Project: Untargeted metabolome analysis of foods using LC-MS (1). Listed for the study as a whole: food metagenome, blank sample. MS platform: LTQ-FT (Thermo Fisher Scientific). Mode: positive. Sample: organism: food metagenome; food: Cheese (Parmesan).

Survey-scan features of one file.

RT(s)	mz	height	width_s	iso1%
2692	1086.324	5.0e5	8	-
2692	920.939	4.8e5	14	-
2692	771.830	4.6e5	20	-
2692	932.514	4.4e5	7	-
2692	1026.735	4.0e5	10	-
2692	761.198	3.6e5	15	-
2692	950.407	3.4e5	14	94
2692	380.513	3.3e5	14	-
2692	954.906	3.2e5	17	-
2692	253.415	3.2e5	14	-
2692	760.968	3.1e5	12	-
2692	380.113	3.0e5	10	-
2692	805.820	2.8e5	17	-
2692	621.508	2.7e5	12	-
2692	1026.941	2.6e5	14	-
2694	380.313	1.0e6	14	-
2694	253.548	9.3e5	14	-
2694	380.212	8.5e5	10	-
2694	796.254	8.0e5	14	-
2694	253.481	8.0e5	14	-
2694	380.413	6.9e5	12	-
2694	253.615	6.8e5	14	-
2694	1086.039	5.8e5	10	-
2694	380.319	4.8e5	15	-
2694	690.535	4.5e5	12	-
2694	380.219	4.3e5	14	-
2694	613.813	4.2e5	8	-
2694	760.194	4.1e5	15	-
2694	920.795	3.6e5	15	-
2694	253.682	3.6e5	14	-
2694	998.038	3.6e5	19	-
2694	380.420	3.6e5	14	-
2694	1194.133	3.4e5	12	-
2694	1003.931	3.2e5	14	-
2694	789.181	3.2e5	8	-
2694	1073.924	3.1e5	12	117
2694	1036.402	3.1e5	14	83
2694	475.266	3.1e5	8	-
2694	760.166	3.0e5	12	-
2694	552.434	3.0e5	12	-
2694	921.081	2.8e5	17	-
2694	316.854	2.6e5	10	-
2695	798.030	1.1e6	14	24
2695	798.430	1.0e6	17	-
2695	955.707	8.6e5	15	-
2695	955.907	6.3e5	12	-
2695	798.631	5.3e5	15	-
2695	619.337	5.2e5	12	87
2695	796.088	5.1e5	14	147
2695	836.774	4.6e5	12	89
2695	855.951	4.5e5	9	-
2695	1085.895	4.4e5	10	-
2695	612.675	4.4e5	10	105
2695	893.802	3.1e5	7	-
2695	950.188	2.6e5	19	-
2697	798.230	1.1e6	15	-
2697	955.107	1.1e6	14	37
2697	796.589	5.7e5	10	-
2697	1074.429	3.9e5	12	-
2697	798.831	3.6e5	15	-
2697	836.610	3.2e5	14	129
2697	1086.612	2.9e5	14	-
2699	997.788	6.3e5	15	-
2699	797.829	4.3e5	14	-
2699	1193.882	3.4e5	14	-
2699	886.750	3.1e5	14	-
2699	1329.384	2.7e5	15	-
2700	886.500	4.4e5	10	-
2700	919.486	3.3e5	7	-
2700	934.638	2.8e5	19	-
2702	699.710	5.5e5	12	119
2702	1021.569	3.3e5	10	80
2702	919.736	3.0e5	7	-
2702	1073.290	2.8e5	14	-
2702	934.784	2.8e5	14	-
2704	1068.569	6.9e5	14	107
2704	1069.070	6.8e5	15	-
2704	916.060	4.0e5	15	-
2704	916.633	3.0e5	15	-
2706	916.204	6.5e5	15	-
2706	1090.076	3.3e5	12	142
2706	1021.819	3.1e5	13	-
2707	503.634	1.2e6	10	69
2707	1068.737	1.0e6	12	-
2707	1202.156	9.1e5	12	-
2707	916.347	5.4e5	15	-
2707	754.948	5.3e5	12	85
2707	916.490	5.2e5	17	-
2707	849.137	4.8e5	14	124
2707	1202.491	4.8e5	12	-
2707	1171.832	3.0e5	8	-
2707	1201.653	2.9e5	17	262
2709	513.288	1.4e6	15	56
2709	1018.763	1.4e6	13	47
2709	841.429	1.3e6	12	87
2709	1025.573	1.0e6	15	55
2709	1030.561	5.0e5	10	-
2709	849.636	4.9e5	12	-
2709	1273.953	4.6e5	15	-
2709	1016.122	3.6e5	7	-
